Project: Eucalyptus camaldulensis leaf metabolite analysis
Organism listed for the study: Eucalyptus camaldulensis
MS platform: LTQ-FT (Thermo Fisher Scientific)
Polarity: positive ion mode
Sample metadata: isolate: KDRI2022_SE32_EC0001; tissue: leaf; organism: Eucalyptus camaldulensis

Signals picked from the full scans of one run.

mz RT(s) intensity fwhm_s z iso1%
271.188 1753 1.6e4 22 1 22
369.117 1754 2.6e4 9 - -
452.249 1754 2.4e4 7 - -
364.197 1756 2.3e4 10 - -
795.233 1757 4.0e4 9 - -
457.205 1757 3.5e4 6 - -
471.081 1757 2.6e4 12 - -
435.223 1757 2.1e4 10 - -
369.152 1757 1.7e4 8 - -
512.271 1757 1.5e4 11 - -
423.126 1757 1.3e4 11 - -
343.173 1757 1.2e4 17 - -
404.144 1759 2.8e4 11 1 27
409.099 1759 2.5e4 11 1 23
271.188 1759 1.7e4 8 - -
254.068 1759 1.5e4 8 - -
502.192 1759 1.5e4 8 - -
510.255 1759 1.2e4 8 - -
369.109 1761 1.5e4 11 - -
307.994 1761 1.5e4 154 - -
811.198 1761 1.4e4 8 - -
304.640 1761 1.2e4 6 2 63
309.998 1762 4.3e4 21 - -
810.400 1762 3.5e4 137 2 82
540.244 1762 2.6e4 11 1 32
345.188 1762 2.5e4 12 - -
469.354 1762 2.3e4 12 1 36
379.039 1762 2.3e4 31 - -
507.148 1762 1.4e4 9 - -
515.210 1762 1.3e4 9 - -
485.202 1762 1.3e4 11 - -
517.226 1762 1.3e4 8 - -
811.376 1762 1.2e4 18 - -
323.206 1762 1.1e4 12 - -
380.032 1764 5.3e4 18 - -
545.200 1764 2.2e4 9 - -
677.136 1765 2.2e4 10 - -
311.995 1765 1.6e4 40 - -
497.164 1765 1.4e4 14 - -
399.165 1767 3.5e4 9 - -
482.259 1767 2.0e4 17 - -
455.249 1767 1.9e4 16 - -
380.022 1767 1.5e4 87 - -
481.134 1767 1.5e4 7 - -
503.116 1767 1.4e4 7 - -
583.177 1767 1.2e4 9 - -
529.096 1767 1.2e4 9 - -
507.096 1768 6.6e4 10 1 31
541.192 1768 5.1e4 9 1 22
487.215 1768 4.3e4 15 - -
571.200 1768 3.1e4 9 1 25
508.110 1768 1.7e4 6 - -
578.236 1768 1.4e4 9 - -
578.223 1768 1.3e4 9 1 47
549.198 1768 1.1e4 9 - -
253.558 1768 1.1e4 10 2 45
477.231 1769 2.7e4 12 - -
591.067 1769 1.2e4 6 - -
1047.299 1769 1.2e4 6 - -
581.185 1771 3.2e4 15 1 25
427.194 1771 3.2e4 11 - -
688.246 1771 2.9e4 12 - -
693.201 1771 2.2e4 10 1 34
472.275 1771 1.8e4 10 - -
671.189 1771 1.1e4 10 - -
465.233 1772 1.7e4 7 - -
452.249 1774 2.9e4 6 1 30
364.197 1774 1.8e4 6 - -
671.208 1774 1.1e4 6 - -
508.185 1775 3.5e4 10 1 28
513.141 1775 3.0e4 10 1 23
457.191 1775 2.9e4 11 - -
379.039 1775 2.7e4 8 - -
1003.328 1775 2.6e4 8 - -
998.374 1775 2.2e4 8 - -
315.071 1775 2.2e4 9 - -
491.160 1775 2.0e4 10 1 20
435.223 1775 1.9e4 11 - -
333.082 1775 1.8e4 10 - -
369.152 1775 1.6e4 6 - -
575.129 1775 1.5e4 14 - -
535.141 1775 1.4e4 11 - -
482.244 1775 1.3e4 11 - -
405.212 1775 1.2e4 9 - -
513.167 1777 2.3e4 8 - -
306.092 1777 1.9e4 7 - -
411.126 1777 1.8e4 12 - -
389.144 1777 1.7e4 17 - -
329.160 1777 1.7e4 8 - -
1099.451 1777 1.5e4 11 - -
308.001 1779 5.0e4 24 - -
567.169 1779 4.8e4 12 1 16
562.214 1779 4.1e4 12 1 47
377.042 1779 3.7e4 9 - -
545.187 1779 3.2e4 10 1 26
364.197 1779 2.3e4 7 - -
383.134 1779 1.1e4 15 - -
511.179 1779 1.1e4 15 - -
527.174 1781 2.1e4 12 - -
522.219 1781 1.9e4 12 - -
311.995 1781 1.5e4 15 - -
487.182 1781 1.1e4 10 - -
425.141 1782 2.4e4 7 1 24
591.205 1782 1.5e4 12 - -
355.172 1782 1.1e4 7 - -
411.199 1784 1.5e4 10 - -
553.596 1784 1.1e4 8 - -
441.173 1786 1.4e4 8 - -
436.218 1786 1.3e4 12 - -
419.191 1786 1.2e4 7 - -
443.178 1786 1.1e4 8 - -
452.250 1786 1.1e4 7 - -
443.192 1787 5.4e4 10 1 21
465.174 1787 2.2e4 8 - -
418.171 1787 1.3e4 14 - -
507.184 1787 1.1e4 10 - -
380.032 1789 5.4e4 15 - -
497.200 1789 3.1e4 8 1 26
350.218 1789 2.4e4 12 - -
271.188 1789 2.3e4 51 - -
475.218 1789 1.8e4 7 - -
492.244 1789 1.5e4 10 - -
612.208 1789 1.2e4 29 - -
355.173 1791 4.2e4 15 1 14
569.221 1791 2.0e4 10 - -
564.265 1791 1.8e4 8 - -
449.202 1791 1.7e4 9 - -
547.239 1791 1.5e4 12 - -
331.173 1791 1.4e4 7 - -
471.184 1791 1.1e4 10 - -
317.157 1792 1.1e4 9 - -
477.231 1796 2.0e4 12 - -
455.249 1796 2.0e4 17 - -
544.167 1798 5.2e4 11 1 22
593.221 1798 5.1e4 11 1 34
588.266 1798 2.3e4 10 - -
423.126 1798 1.8e4 7 - -
236.184 1798 1.7e4 14 - -
549.122 1799 5.4e4 11 1 25
613.211 1799 3.7e4 11 1 33
608.256 1799 2.4e4 11 - -
539.193 1799 1.5e4 9 - -
527.121 1799 1.4e4 11 - -
418.171 1799 1.4e4 9 - -
485.093 1799 1.3e4 7 - -
625.276 1799 1.2e4 11 - -
527.132 1799 1.2e4 9 - -
498.231 1799 1.2e4 16 - -
467.083 1799 1.1e4 9 - -
471.221 1801 1.4e4 9 - -
496.276 1801 1.4e4 9 - -
583.200 1803 3.1e4 9 - -
516.190 1803 2.5e4 10 1 25
521.145 1803 2.2e4 9 - -
561.218 1803 2.1e4 12 - -
659.125 1803 1.7e4 9 - -
499.164 1803 1.4e4 9 - -
583.134 1803 1.4e4 5 - -
578.245 1805 2.1e4 12 - -
477.231 1805 1.2e4 13 - -
507.114 1806 2.0e4 13 - -
614.172 1806 1.3e4 11 - -
473.106 1808 1.9e4 11 - -
374.145 1808 1.8e4 13 - -
371.167 1808 1.3e4 14 - -
1123.648 1808 1.1e4 34 - -
525.231 1810 1.9e4 11 - -
271.189 1810 1.7e4 9 - -
520.276 1810 1.7e4 11 - -
311.995 1810 1.3e4 27 - -
811.403 1810 1.2e4 20 - -
380.032 1811 4.9e4 23 - -
371.170 1811 4.1e4 11 - -
469.354 1811 1.9e4 52 - -
556.239 1816 3.8e4 12 1 37
467.153 1816 2.7e4 8 1 25
664.188 1816 1.5e4 9 - -
452.286 1816 1.5e4 9 - -
497.163 1816 1.3e4 9 - -
427.158 1816 1.3e4 9 - -
457.241 1816 1.3e4 9 - -
492.208 1816 1.1e4 11 - -
611.161 1817 3.5e4 12 1 36
540.265 1817 1.5e4 12 - -
639.096 1821 2.2e4 10 - -
469.354 1821 1.8e4 6 - -
617.089 1821 1.2e4 9 - -
427.194 1822 4.5e4 9 - -
422.239 1822 3.5e4 6 - -
405.212 1822 2.0e4 9 - -
634.140 1822 1.2e4 10 - -
452.213 1822 1.1e4 18 - -
241.129 1824 1.5e4 16 - -
436.290 1825 3.7e4 7 - -
578.245 1825 3.4e4 12 - -
243.608 1827 6.5e4 12 - -
380.032 1827 6.1e4 13 1 17
243.603 1827 5.7e4 10 2 16
561.218 1827 4.5e4 12 - -
549.186 1827 4.2e4 12 1 28
